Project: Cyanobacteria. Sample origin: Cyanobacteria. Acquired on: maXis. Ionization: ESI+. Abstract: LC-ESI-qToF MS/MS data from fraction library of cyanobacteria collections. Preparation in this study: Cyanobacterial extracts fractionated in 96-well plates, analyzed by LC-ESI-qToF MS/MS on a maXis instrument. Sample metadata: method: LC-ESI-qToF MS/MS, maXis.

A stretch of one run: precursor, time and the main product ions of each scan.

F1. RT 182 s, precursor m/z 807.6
807.5 100
316.6 6
562.3 6
514.7 6
601.5 6
237.1 6
609.7 6
238.1 5
628.8 5
729.1 5
245.1 5
700.1 5
807.9 5
626.5 5
426.0 5
720.1 5
736.4 5
783.2 4
675.4 4
704.2 4
664.8 4
428.5 4
497.4 4
681.8 4
529.0 4
589.0 4
760.8 4
422.9 4

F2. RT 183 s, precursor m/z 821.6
821.5 100
749.4 4
62.6 3
422.1 3
668.5 3
512.7 3
690.4 3
790.3 3
717.4 3
821.3 2
301.2 2
797.9 2
634.4 2
707.4 2
743.1 2
740.5 2
821.3 2
253.0 2
638.8 2
624.8 2
747.9 2
671.5 2
806.7 2
817.6 2
507.1 2
715.4 2
821.8 2

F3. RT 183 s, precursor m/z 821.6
821.5 100
749.4 5
748.5 4
550.3 4
602.9 4
480.2 4
423.2 4
625.7 3
750.8 3
133.1 3
587.1 3
630.8 3
523.2 3
715.4 3
818.3 3
522.3 3
642.8 3
422.2 3
680.4 3
726.9 3
751.4 3
769.2 3
707.4 3
751.4 3
690.3 2
562.4 2

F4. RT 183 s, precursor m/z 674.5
674.4 100
398.3 31
228.2 19
313.3 19
130.1 14
340.3 11
370.3 10
467.4 9
670.9 9
295.2 9
335.2 8
523.2 8
551.1 8
342.2 8
432.8 8
545.3 8
437.2 8
233.2 8
616.4 8
399.3 7
368.2 7
578.9 7
235.3 7
490.8 7
540.8 7
342.9 7
518.4 7
578.8 7

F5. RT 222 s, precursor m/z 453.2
453.2 100
452.9 2
349.6 2
298.9 2
401.5 2
261.0 2
382.5 2
392.7 2
341.2 2
361.0 2
412.2 2
256.1 2
420.2 1
453.3 1
315.9 1
373.6 1
66.8 1
344.5 1
311.9 1
317.0 1
372.2 1
373.2 1
357.2 1
228.1 1
239.2 1
386.0 1
430.4 1
441.8 1

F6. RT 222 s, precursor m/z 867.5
453.2 100
454.2 21
455.2 15
455.3 4
741.4 4
779.2 4
505.3 4
259.9 4
432.0 4
451.1 4
778.2 4
837.7 3
437.2 3
170.0 3
731.1 3
634.8 3
208.4 3
325.7 3
327.9 3
450.5 3
592.7 3
400.8 3
646.7 3
775.8 3
393.3 3
453.3 2

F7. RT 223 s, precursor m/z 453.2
453.2 100
453.3 3
281.9 2
398.9 2
239.6 2
378.2 2
252.3 2
326.2 2
111.1 2
391.3 2
453.1 2
100.5 2
188.3 2
437.8 2
142.0 1
219.7 1
333.3 1
393.2 1
152.1 1
374.9 1
342.0 1
433.0 1
181.0 1
259.3 1
354.9 1
389.8 1
432.5 1
359.3 1

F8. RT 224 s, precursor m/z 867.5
453.2 100
454.2 34
455.2 14
437.2 7
456.2 5
401.2 5
242.5 4
166.4 4
448.7 4
453.3 3
578.8 3
226.9 3
289.1 3
449.8 3
135.0 3
280.4 3
728.9 3
354.9 3
431.9 3
751.7 3
233.8 3
453.8 3
521.1 3
825.0 2

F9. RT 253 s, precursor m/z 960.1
960.0 100
960.1 10
865.3 10
744.8 9
760.8 9
901.3 9
306.1 9
123.9 8
860.8 8
751.9 8
842.7 8
912.8 8
227.0 8
907.7 8
913.4 8
856.2 8
237.1 7
494.9 7
721.6 7
763.2 7
838.0 7
886.1 7
889.9 7
243.9 7
859.9 7
873.2 7
897.3 7
719.9 7

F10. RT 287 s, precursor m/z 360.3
360.2 100
358.2 40
358.2 21
326.2 18
114.0 10
152.1 10
342.2 10
93.5 10
290.9 10
357.7 10
131.1 10
179.1 9
328.2 9
226.9 9
154.1 9
308.9 9
329.2 9
155.1 9
283.0 9
221.9 8
339.2 8
159.0 8
247.9 8
300.9 8
356.1 8
139.1 8
286.5 8
347.2 8

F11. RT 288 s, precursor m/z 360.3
360.2 100
327.2 12
358.1 10
246.1 8
166.1 8
286.5 8
105.1 7
222.6 7
245.0 7
326.2 7
248.2 7
261.0 7
140.1 7
308.1 7
328.2 6
128.7 6
312.7 6
107.1 6
276.2 6
91.1 6
181.0 6
288.0 6
159.0 6
181.1 6
247.2 6
175.2 6
347.1 6
258.1 6

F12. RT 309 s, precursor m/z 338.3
338.3 100
258.3 14
338.1 12
74.9 12
136.1 11
137.3 11
302.1 11
163.0 10
238.0 10
338.1 10
313.2 10
206.0 9
168.0 9
301.0 9
312.9 9
255.5 9
284.1 9
297.1 9
165.1 8
138.1 8
46.1 8
101.9 8
133.1 8
189.1 8
216.0 8
330.2 8
338.3 8
184.2 7

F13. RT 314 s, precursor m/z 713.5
713.4 100
276.7 11
639.3 10
414.9 10
642.8 10
699.7 10
159.0 9
388.9 9
492.9 9
288.9 9
382.8 9
640.4 9
226.9 9
411.2 8
270.6 8
709.5 8
711.4 8
235.1 8
587.3 8
603.4 8
627.8 8
480.9 7
668.8 7

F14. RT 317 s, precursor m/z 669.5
669.4 100
180.0 10
588.3 9
669.1 9
345.0 9
589.1 9
220.9 7
479.1 7
271.2 7
483.9 7
404.9 7
469.2 7
385.8 7
412.9 7
608.8 7
657.8 7

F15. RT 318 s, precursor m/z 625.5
625.4 100
500.1 11
486.9 11
350.9 9
468.0 8
418.9 8
554.3 8
583.1 8
339.2 7
548.4 7
405.9 7
581.4 7
362.1 6
537.0 6
214.9 6
489.9 6
547.0 6
226.9 6
419.8 6
486.8 6
622.4 6
362.2 6
409.1 6
552.8 6
341.1 6
356.9 6
337.1 5
396.9 5

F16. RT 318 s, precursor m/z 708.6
227.0 100
371.2 53
277.2 39
708.5 37
508.2 34
529.8 34
697.2 33
140.1 33
471.2 31
516.9 31
639.8 31
399.2 30
593.8 30
597.7 30
434.8 29
445.8 29
646.4 29
561.8 28
665.1 28
482.8 27
133.1 26
351.9 26
684.0 26
220.9 25
288.9 25
516.9 25
617.1 25
584.3 24

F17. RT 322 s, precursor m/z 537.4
537.3 100
281.2 12
306.1 6
303.1 6
282.2 6
537.2 6
498.5 5
159.0 5
216.1 5
215.1 5
295.1 5
292.9 4
490.9 4
331.9 4
234.9 4
441.9 4
515.4 4
469.0 4
152.6 4
339.3 4
457.0 4
461.2 4
528.5 4
292.0 4
334.9 4
238.0 4
392.9 4
460.9 4

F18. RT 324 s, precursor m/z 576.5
576.4 100
559.4 63
573.3 46
303.2 44
277.2 42
142.1 41
133.1 40
382.7 39
560.4 39
199.1 38
380.1 38
471.3 38
482.3 38
507.8 38
495.2 37
221.1 37
368.1 36
479.2 36
103.6 33
383.1 33
437.4 33
561.4 33
303.5 32
319.2 30

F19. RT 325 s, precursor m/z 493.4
493.3 100
288.9 10
490.3 9
491.3 6
441.1 6
114.9 5
415.6 5
212.9 5
401.2 5
214.2 4
289.9 4
226.9 4
360.9 4
319.9 4
470.6 4
127.0 4
111.0 4
415.0 4
491.2 4
412.1 4
443.9 4
381.2 4
142.1 4
202.1 4
232.2 4
331.2 4
369.2 4
264.5 4

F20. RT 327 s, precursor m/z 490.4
490.3 100
488.4 49
259.1 45
413.5 32
233.2 30
230.1 27
127.0 27
199.1 27
287.1 26
390.9 26
129.0 25
216.2 24
215.1 24
334.2 24
301.2 23
156.1 23
170.1 23
232.1 23
341.3 23
283.7 22
442.2 22
159.0 22
425.0 21
52.0 21
214.2 21
243.8 21
96.1 20
325.0 20

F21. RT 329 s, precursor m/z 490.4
490.4 100
401.2 85
214.2 52
381.2 52
442.2 52
132.6 48
460.2 43
199.1 42
159.0 41
45.8 40
271.1 40
360.2 40
382.2 39
275.9 38
376.9 38
404.9 38
449.1 38
215.1 37
365.1 37
382.8 37
442.8 37
471.3 37
430.3 36
437.2 36
488.4 36
295.0 35
443.2 35
155.1 34

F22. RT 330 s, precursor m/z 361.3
361.2 100
359.2 11
218.1 11
281.2 11
284.9 10
151.1 10
286.5 9
222.6 9
232.1 9
140.1 8
194.9 8
251.2 8
256.9 8
159.0 8
245.0 8
322.1 8
302.8 8
156.0 8
292.9 8
302.9 8
322.9 8
347.7 8
240.5 8
300.8 8
135.1 7
327.2 7
337.9 7
226.9 7

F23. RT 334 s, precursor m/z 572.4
572.3 100
545.5 13
176.0 12
159.0 11
512.3 11
264.2 10
572.5 10
461.8 10
167.1 9
283.1 9
356.8 9
570.3 9
227.0 9
273.2 9
289.1 9
331.2 9
413.3 9
442.0 9
363.2 9
415.2 9
438.8 9
524.8 9
218.9 8
460.2 8
495.1 8
146.8 8
301.2 8
346.2 8

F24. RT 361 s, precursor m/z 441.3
441.3 100
438.3 10
177.6 7
332.3 7
429.2 6
270.6 6
441.1 6
329.4 6
229.1 6
288.9 6
387.2 6
325.0 5
157.1 5
376.0 5
144.6 5
221.1 5
235.0 5
438.8 5
95.5 5
114.1 5
133.1 5
395.9 5
396.9 5
439.3 5
247.2 5
339.2 5
291.5 5
331.2 5

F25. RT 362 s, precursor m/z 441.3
441.3 100
371.2 12
438.2 11
166.1 7
209.1 7
367.7 7
330.2 7
170.9 6
227.0 6
108.0 6
254.1 6
232.1 6
338.9 6
409.2 6
434.2 6
260.9 5
221.6 5
296.2 5
400.1 5
304.9 5
419.2 5
421.0 5
224.0 5
140.1 5
241.0 5
370.9 5
379.2 5
387.0 5

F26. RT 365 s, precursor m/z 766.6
227.0 100
560.9 97
766.5 79
255.1 64
358.9 62
147.1 61
650.2 61
159.0 59
623.3 59
205.2 57
766.6 57
633.7 55
720.6 55
133.1 54
766.5 54
650.8 53
498.9 50
761.5 50
209.1 49
362.9 49
707.4 49
766.4 49
425.2 47
464.2 46

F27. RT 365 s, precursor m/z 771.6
771.5 100
226.9 4
649.9 2
767.5 2
688.2 2
678.8 2
684.8 2
647.9 2
538.2 2
366.9 2
566.9 2
677.0 2
756.8 2
768.0 2
771.3 2
204.1 2
228.0 2
768.0 2
133.0 2
248.2 2
370.0 2
632.2 2
243.9 2
288.9 2
497.3 2
159.0 2
301.1 2
135.0 2

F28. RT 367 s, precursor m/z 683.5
683.4 100
582.2 6
597.3 4
232.1 4
391.0 3
273.1 3
284.9 3
681.4 3
455.2 3
159.0 3
257.0 3
558.3 3
619.8 3
602.9 3
680.4 3
524.8 3
359.2 3
404.7 3
413.3 3
510.1 3
521.6 3
288.9 3
347.1 3
583.1 3
683.5 3
275.1 3
346.9 2
371.2 2

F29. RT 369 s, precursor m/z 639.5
639.4 100
553.3 3
159.0 3
394.5 3
177.1 3
259.1 3
171.1 3
349.9 3
497.1 3
639.5 3
187.1 3
342.9 2
511.0 2
403.1 2
331.2 2
558.1 2
402.9 2
582.4 2
620.8 2
639.3 2
171.1 2
215.1 2
505.1 2
589.4 2
287.2 2
393.7 2
540.3 2
600.4 2

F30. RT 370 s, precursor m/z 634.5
634.5 100
617.4 80
159.0 72
423.1 44
387.5 43
441.3 43
362.9 42
360.2 41
553.3 41
216.9 39
100.8 38
227.0 38
618.4 38
235.1 37
243.1 37
247.2 37
147.1 36
319.2 36
358.2 36
324.9 35
292.2 34
463.3 33
573.2 33
626.9 33
275.1 32
513.3 32
